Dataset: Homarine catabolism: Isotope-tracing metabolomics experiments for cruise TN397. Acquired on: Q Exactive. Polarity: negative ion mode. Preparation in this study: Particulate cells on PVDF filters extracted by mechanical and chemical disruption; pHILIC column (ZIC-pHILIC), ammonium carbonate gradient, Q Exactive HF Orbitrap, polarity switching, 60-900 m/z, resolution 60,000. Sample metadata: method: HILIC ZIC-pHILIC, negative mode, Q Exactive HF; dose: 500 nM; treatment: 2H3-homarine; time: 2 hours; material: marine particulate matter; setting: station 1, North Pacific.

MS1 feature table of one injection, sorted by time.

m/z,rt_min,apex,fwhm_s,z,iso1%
112.0505,3.74,2.2e5,8,-,-
148.0620,3.74,2.2e5,15,-,-
137.0459,3.74,1.8e5,9,-,-
187.0619,3.74,1.6e5,19,-,-
138.0299,3.74,1.4e5,22,-,-
105.9823,3.74,1.2e5,6,-,-
85.0032,3.74,1.1e5,5,-,-
155.0354,3.74,1.1e5,15,-,-
94.0035,3.74,9.2e4,33,-,-
248.7662,3.74,8.7e4,17,-,-
178.0616,3.74,8.5e4,9,-,-
178.0264,3.74,7.9e4,23,-,-
152.0820,3.74,7.9e4,6,-,-
137.0540,3.74,7.3e4,55,-,-
205.0729,3.74,7.0e4,6,-,-
123.0302,3.74,6.8e4,31,-,-
96.0192,3.74,6.5e4,15,-,-
159.0303,3.74,6.3e4,5,-,-
106.0969,3.74,6.2e4,4,-,-
112.0142,3.74,6.1e4,14,-,-
176.0935,3.74,5.9e4,11,-,-
137.0711,3.74,5.8e4,9,-,-
228.0698,3.74,5.6e4,16,-,-
103.0389,3.75,2.7e5,18,-,-
135.9700,3.75,9.6e4,94,-,-
97.0032,3.75,7.6e4,11,-,-
199.0620,3.75,6.3e4,9,-,-
111.0077,3.75,5.5e4,14,-,-
168.0771,3.77,5.4e4,6,-,-
165.0407,3.77,4.2e4,4,-,-
188.0935,3.79,1.2e5,9,-,-
114.9352,3.79,9.3e4,16,-,-
197.0820,3.79,8.2e4,12,-,-
207.0877,3.79,7.9e4,21,-,-
249.0982,3.79,6.2e4,22,-,-
200.0573,3.79,5.9e4,32,-,-
61.0009,3.80,4.8e5,8,-,-
173.0825,3.80,3.3e5,34,-,-
160.0621,3.80,2.1e5,23,-,-
119.0240,3.80,2.0e5,17,-,-
173.0461,3.80,2.0e5,9,-,-
213.0891,3.80,1.8e5,20,-,-
135.0302,3.80,1.7e5,26,-,-
183.0670,3.80,1.4e5,10,-,-
143.0354,3.80,1.2e5,18,-,-
211.0734,3.80,1.1e5,17,-,-
176.0571,3.80,1.1e5,21,-,-
229.0842,3.80,9.0e4,16,-,-
182.0465,3.80,6.3e4,7,-,-
131.0434,3.80,6.3e4,24,-,-
241.0844,3.80,6.1e4,16,-,-
223.0734,3.80,5.7e4,9,-,-
125.0538,3.80,5.2e4,16,-,-
131.0605,3.80,4.5e4,23,-,-
114.0550,3.80,4.4e4,9,-,-
61.0361,3.86,1.3e5,22,-,-
117.0910,3.86,7.0e4,39,-,-
171.1383,3.86,6.3e4,15,-,-
151.0698,3.86,5.5e4,25,-,-
90.0086,3.88,5.0e5,20,-,-
89.0133,3.88,3.0e5,34,-,-
146.0714,3.88,3.0e5,40,-,-
119.0604,3.88,2.2e5,17,-,-
184.0622,3.88,1.7e5,15,-,-
213.0891,3.88,1.4e5,11,-,-
214.0804,3.88,1.1e5,26,-,-
117.0195,3.88,1.1e5,5,-,-
199.0734,3.88,9.6e4,59,-,-
243.0998,3.88,8.3e4,22,-,-
134.0460,3.88,6.7e4,26,-,-
159.0302,3.88,6.2e4,8,-,-
93.0196,3.88,5.7e4,26,-,-
165.0408,3.88,4.8e4,8,-,-
148.1123,3.88,4.1e4,8,-,-
87.0076,3.89,2.2e5,41,-,-
202.0730,3.89,1.8e5,36,-,-
134.0588,3.89,1.1e5,26,-,-
112.0393,3.89,1.0e5,8,-,-
146.0544,3.89,9.9e4,20,-,-
205.0726,3.89,8.0e4,7,-,-
97.0508,3.89,7.9e4,6,-,-
227.1047,3.89,6.5e4,8,-,-
126.0663,3.89,5.9e4,7,-,-
238.1276,3.89,5.5e4,8,-,-
227.2018,3.89,4.5e4,8,-,-
115.0390,3.92,2.2e5,35,-,-
215.0923,3.92,2.0e5,5,-,-
172.9572,3.92,1.2e5,38,-,-
199.1699,3.92,6.6e4,61,-,-
222.9697,3.92,5.7e4,6,-,-
207.0659,3.94,4.7e5,6,-,-
61.0016,3.94,3.5e5,3,-,-
211.0972,3.94,1.5e5,5,-,-
163.0757,3.94,7.8e4,5,-,-
83.0433,3.94,6.3e4,11,-,-
141.0659,3.94,4.5e4,9,-,-
208.1101,3.95,1.3e5,7,-,-
61.0271,3.95,1.1e5,16,-,-
96.9837,3.95,7.0e4,24,-,-
117.0193,3.95,6.8e4,5,-,-
66.0165,3.95,5.3e4,9,-,-
129.0183,3.97,8.4e4,19,-,-
115.0057,3.97,6.7e4,41,-,-
213.0736,3.98,1.3e5,12,-,-
221.1545,4.03,5.8e4,15,-,-
113.0345,4.04,4.0e5,4,-,-
125.0346,4.04,3.3e5,4,-,-
112.0505,4.04,2.8e5,4,-,-
98.0348,4.04,2.5e5,4,-,-
84.0079,4.04,2.3e5,341,-,-
72.9919,4.04,2.1e5,9,-,-
96.0080,4.04,2.1e5,15,-,-
127.0503,4.04,1.7e5,8,-,-
166.0615,4.04,1.5e5,17,-,-
101.0345,4.04,1.4e5,5,-,-
100.0029,4.04,1.3e5,7,-,-
154.0613,4.04,1.1e5,11,-,-
125.0710,4.04,8.6e4,48,-,-
129.0296,4.04,8.4e4,17,-,-
116.0343,4.04,6.5e4,16,-,-
124.0389,4.04,6.3e4,7,-,-
135.0190,4.04,5.4e4,15,-,-
101.0596,4.06,2.1e5,121,-,-
293.1763,4.06,7.9e4,19,-,-
239.1399,4.07,6.2e4,35,-,-
172.0509,4.07,5.9e4,8,-,-
76.9868,4.09,5.0e5,5,-,-
91.0389,4.09,5.3e4,21,-,-
123.0301,4.09,5.0e4,18,-,-
96.0556,4.10,5.0e5,42,-,-
159.0668,4.10,5.0e5,6,-,-
138.0663,4.10,4.8e5,20,-,-
108.0556,4.10,4.6e5,20,-,-
93.0083,4.10,4.1e5,6,-,-
65.9973,4.10,3.9e5,8,-,-
144.0558,4.10,3.6e5,6,-,-
116.0243,4.10,3.3e5,6,-,-
172.0622,4.10,2.7e5,6,-,-
123.0665,4.10,2.5e5,6,-,-
189.0776,4.10,2.5e5,9,-,-
84.0192,4.10,2.3e5,18,-,-
190.0728,4.10,2.1e5,6,-,-
161.0461,4.10,2.1e5,8,-,-
174.0778,4.10,1.9e5,6,-,-
94.0399,4.10,1.8e5,8,-,-
200.0938,4.10,1.7e5,6,-,-
76.0028,4.10,1.7e5,6,-,-
158.0464,4.10,1.7e5,7,-,-
165.0774,4.10,1.7e5,8,-,-
151.0616,4.10,1.6e5,36,-,-
185.0826,4.10,1.6e5,9,-,-
100.0393,4.10,1.6e5,6,-,-
142.0401,4.10,1.4e5,5,-,-
79.0290,4.10,1.4e5,5,-,-
156.0559,4.10,1.4e5,23,-,-
150.0300,4.10,1.3e5,7,-,-
164.0822,4.10,1.2e5,11,-,-
110.0713,4.10,1.1e5,17,-,-
117.0194,4.10,1.0e5,8,-,-
228.0886,4.10,9.9e4,6,-,-
147.0303,4.10,9.3e4,24,-,-
230.1047,4.10,9.1e4,9,-,-
178.0728,4.10,8.5e4,39,-,-
201.0889,4.10,8.5e4,18,-,-
96.0443,4.10,7.7e4,20,-,-
158.0352,4.10,5.9e4,17,-,-
185.0463,4.10,5.6e4,6,-,-
223.0735,4.10,4.7e4,8,-,-
161.0825,4.12,2.2e5,17,-,-
104.0243,4.12,2.1e5,5,-,-
122.0713,4.12,1.1e5,17,-,-
179.0567,4.12,1.0e5,31,-,-
178.0615,4.12,8.5e4,31,-,-
243.0997,4.12,8.0e4,73,-,-
199.0619,4.12,6.0e4,5,-,-
122.0542,4.12,5.6e4,18,-,-
137.0539,4.12,5.3e4,14,-,-
140.0455,4.13,1.9e5,9,-,-
72.0079,4.13,1.7e5,9,-,-
85.0395,4.13,1.3e5,15,-,-
99.0553,4.13,7.5e4,41,-,-
97.0032,4.13,7.5e4,29,-,-
189.0889,4.13,5.4e4,19,-,-
168.0770,4.13,4.5e4,7,-,-
151.0504,4.18,1.0e5,41,-,-
205.0726,4.18,7.4e4,20,-,-
107.0603,4.18,6.3e4,8,-,-
108.0322,4.18,6.0e4,7,-,-
239.1128,4.18,4.7e4,29,-,-
114.0549,4.18,4.3e4,15,-,-
128.0343,4.23,6.6e4,19,-,-
176.0936,4.24,5.2e4,8,-,-
229.0843,4.24,5.1e4,8,-,-
103.0290,4.24,4.8e4,6,-,-
116.0343,4.24,4.6e4,7,-,-
214.1094,4.24,4.1e4,8,-,-
126.9039,4.26,4.7e5,4,-,-
61.0271,4.26,1.2e5,17,-,-
109.9409,4.26,6.0e4,68,-,-
149.0541,4.27,7.2e4,14,-,-
